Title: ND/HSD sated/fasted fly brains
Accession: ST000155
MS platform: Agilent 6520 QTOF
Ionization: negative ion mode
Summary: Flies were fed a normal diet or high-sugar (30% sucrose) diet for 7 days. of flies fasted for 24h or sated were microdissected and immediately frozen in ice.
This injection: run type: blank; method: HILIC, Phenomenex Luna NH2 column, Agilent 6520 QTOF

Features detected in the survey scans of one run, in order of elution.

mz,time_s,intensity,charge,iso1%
335.903,152,8.3e2,-,-
452.814,152,7.9e2,-,-
155.063,152,7.6e2,-,-
490.796,152,6.6e2,-,-
352.322,152,6.2e2,-,-
963.000,153,1.1e3,-,-
1010.028,153,1.0e3,-,-
254.905,153,9.6e2,-,-
261.058,153,8.6e2,-,-
984.995,153,8.0e2,-,-
311.898,153,7.3e2,-,-
356.846,153,5.7e2,-,-
137.936,154,1.1e3,-,-
335.899,154,1.0e3,-,-
866.008,154,1.0e3,-,-
234.923,154,9.9e2,-,-
314.874,154,9.0e2,-,-
138.938,154,7.4e2,-,-
312.898,154,6.8e2,-,-
318.889,154,5.2e2,-,-
994.031,155,1.2e3,-,-
337.899,155,1.2e3,-,-
855.979,155,1.0e3,-,-
199.169,155,8.8e2,-,-
390.959,155,7.3e2,-,-
256.235,155,7.0e2,-,-
196.993,155,5.9e2,-,-
581.954,155,5.5e2,-,-
380.900,155,5.4e2,-,-
312.986,156,1.1e3,-,-
161.026,156,9.6e2,-,-
396.858,156,6.9e2,-,-
527.273,156,6.5e2,-,-
257.923,156,5.9e2,-,-
215.051,156,5.3e2,-,-
236.175,157,1.1e3,-,-
867.004,157,9.2e2,-,-
397.110,157,8.2e2,-,-
469.228,157,7.3e2,-,-
138.019,157,7.1e2,-,-
896.015,157,6.2e2,-,-
481.232,157,6.2e2,-,-
302.269,158,6.1e2,-,-
380.904,162,5.6e2,-,-
247.048,163,1.1e3,-,-
141.017,165,7.7e2,-,-
330.918,166,6.5e2,-,-
396.866,169,7.2e2,-,-
417.067,169,5.3e2,-,-
235.183,170,8.2e2,-,-
440.869,170,5.5e2,-,-
728.558,170,5.4e2,-,-
1036.066,170,5.2e2,-,-
330.913,171,7.6e2,-,-
257.925,171,7.0e2,-,-
259.919,171,5.2e2,-,-
209.069,172,6.2e2,-,-
254.958,174,6.5e2,-,-
214.911,175,6.2e2,-,-
253.021,176,5.5e2,-,-
312.906,177,1.1e3,-,-
212.917,177,6.8e2,-,-
300.255,178,6.5e2,-,-
263.049,178,6.2e2,-,-
305.082,179,1.1e3,-,-
338.896,179,9.6e2,-,-
176.928,179,7.6e2,-,-
330.978,179,5.6e2,-,-
138.020,179,5.2e2,-,-
227.199,180,5.4e2,-,-
288.907,181,8.6e2,-,-
234.919,182,7.0e2,-,-
293.180,184,5.8e2,-,-
259.922,186,5.6e2,-,-
261.058,187,8.8e2,-,-
212.912,189,6.3e2,-,-
352.849,189,6.1e2,-,-
314.906,190,5.4e2,-,-
253.023,190,5.1e2,-,-
233.923,191,9.7e2,-,-
281.247,192,5.7e2,-,-
138.020,192,5.6e2,-,-
227.202,193,5.8e2,-,-
984.999,194,7.1e2,-,-
254.906,194,6.4e2,-,-
263.046,194,5.8e2,-,-
257.926,195,7.0e2,-,-
259.919,195,6.9e2,-,-
338.897,197,8.0e2,-,-
212.073,197,6.6e2,-,-
212.916,197,5.9e2,-,-
271.087,197,5.6e2,-,-
120.035,198,8.6e2,-,-
338.893,198,7.4e2,-,-
440.871,199,6.4e2,-,-
205.159,200,7.1e2,-,-
256.234,200,5.7e2,-,-
168.962,200,5.3e2,-,-
152.934,201,5.8e2,-,-
214.913,201,5.6e2,-,-
